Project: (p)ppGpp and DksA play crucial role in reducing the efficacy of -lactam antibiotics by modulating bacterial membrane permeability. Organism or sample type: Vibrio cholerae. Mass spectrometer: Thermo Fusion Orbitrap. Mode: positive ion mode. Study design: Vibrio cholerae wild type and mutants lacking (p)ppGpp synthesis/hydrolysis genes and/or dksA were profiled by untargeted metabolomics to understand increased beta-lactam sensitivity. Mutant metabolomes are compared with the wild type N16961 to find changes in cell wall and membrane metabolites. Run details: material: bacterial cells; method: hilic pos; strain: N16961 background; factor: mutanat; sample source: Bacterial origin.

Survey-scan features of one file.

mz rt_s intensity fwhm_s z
486.5533 818 4.8e3 61 -
350.7643 820 7.9e3 103 -
376.9290 820 4.4e3 7 -
340.6856 822 5.1e3 66 -
274.2459 822 4.7e3 106 -
134.0635 822 4.4e3 119 -
306.2639 823 5.3e3 142 -
165.0509 825 3.1e4 665 -
408.7412 825 4.5e3 69 -
150.0267 827 5.2e3 119 -
372.3191 830 5.3e3 399 -
114.0663 830 5.2e3 84 -
642.5680 830 4.8e3 23 -
125.1074 832 4.8e3 181 -
214.8500 832 4.4e3 75 -
345.0872 834 5.2e3 80 -
170.1288 834 4.5e3 82 -
116.9860 834 4.4e3 53 -
284.8053 836 4.7e3 35 -
306.2721 836 4.6e3 39 -
484.0762 838 4.5e3 39 -
584.6093 839 4.5e3 43 -
181.0285 841 4.5e4 200 -
142.0350 841 1.9e4 410 -
306.7744 841 1.1e4 360 -
408.6263 841 4.7e3 16 -
668.5922 841 4.7e3 16 -
429.0890 843 5.1e3 69 -
246.7896 843 5.1e3 48 -
171.1016 843 4.4e3 21 -
486.5532 845 4.8e3 28 -
534.7031 845 4.5e3 34 -
110.0601 846 4.8e3 25 -
314.7876 848 8.8e3 96 -
172.8514 848 5.3e3 137 -
294.9294 850 2.2e4 462 -
570.6796 850 5.1e3 28 -
450.7206 852 4.5e3 69 -
195.1227 854 7.6e3 25 -
166.0517 854 5.3e3 165 -
310.8203 855 4.5e3 41 -
482.6556 855 4.4e3 44 -
286.7766 857 5.4e3 35 -
684.2032 859 7.4e3 35 -
280.9498 859 6.8e3 23 -
200.8939 862 4.8e3 35 -
104.0788 864 5.1e3 163 -
376.9289 866 6.1e3 51 -
328.7356 868 5.1e3 152 -
232.8418 869 1.1e4 385 -
195.1226 869 7.6e3 21 -
263.2493 869 7.5e3 25 -
366.7308 869 4.7e3 170 -
215.1254 869 4.6e3 14 -
158.0125 871 4.4e4 307 -
306.2720 873 5.0e3 51 -
388.7202 873 4.4e3 90 -
270.8850 875 7.0e3 167 -
270.8105 875 5.0e3 99 -
485.0735 875 4.9e3 16 -
434.7467 877 5.7e3 28 -
118.0686 877 4.9e3 103 -
460.6264 877 4.5e3 30 -
229.1435 877 4.4e3 32 -
266.8393 878 4.9e3 123 -
584.6089 878 4.7e3 23 -
98.0714 878 4.5e3 51 -
139.1118 880 5.3e4 344 -
276.2533 880 7.9e3 18 -
340.6855 880 4.5e3 16 -
283.2632 884 4.8e3 96 -
199.1329 884 4.4e3 23 -
320.2796 885 5.1e3 37 -
124.0244 887 9.0e3 309 -
83.0857 887 7.2e3 364 -
111.0805 887 4.9e3 83 -
71.0857 889 1.5e4 170 -
263.2494 892 8.9e3 51 -
227.1754 892 4.8e3 66 -
320.8402 892 4.5e3 48 -
282.2792 896 6.6e3 28 -
355.0115 896 4.4e3 69 -
114.0663 900 5.0e3 25 -
125.0710 901 6.9e3 30 -
151.0965 903 1.2e4 268 -
269.2476 903 6.5e3 34 -
86.0602 903 5.2e3 87 -
334.8646 903 5.1e3 261 -
134.0813 903 4.7e3 62 -
243.2319 905 5.2e3 55 -
102.0551 905 5.1e3 149 -
429.0889 905 4.9e3 14 -
486.5530 905 4.5e3 27 -
188.1281 905 4.4e3 46 -
175.1635 907 2.5e4 220 -
380.7070 908 4.4e3 97 -
195.1228 910 8.8e3 44 -
272.2585 910 5.1e3 16 -
157.1336 910 4.5e3 48 -
278.9518 912 1.7e4 412 -
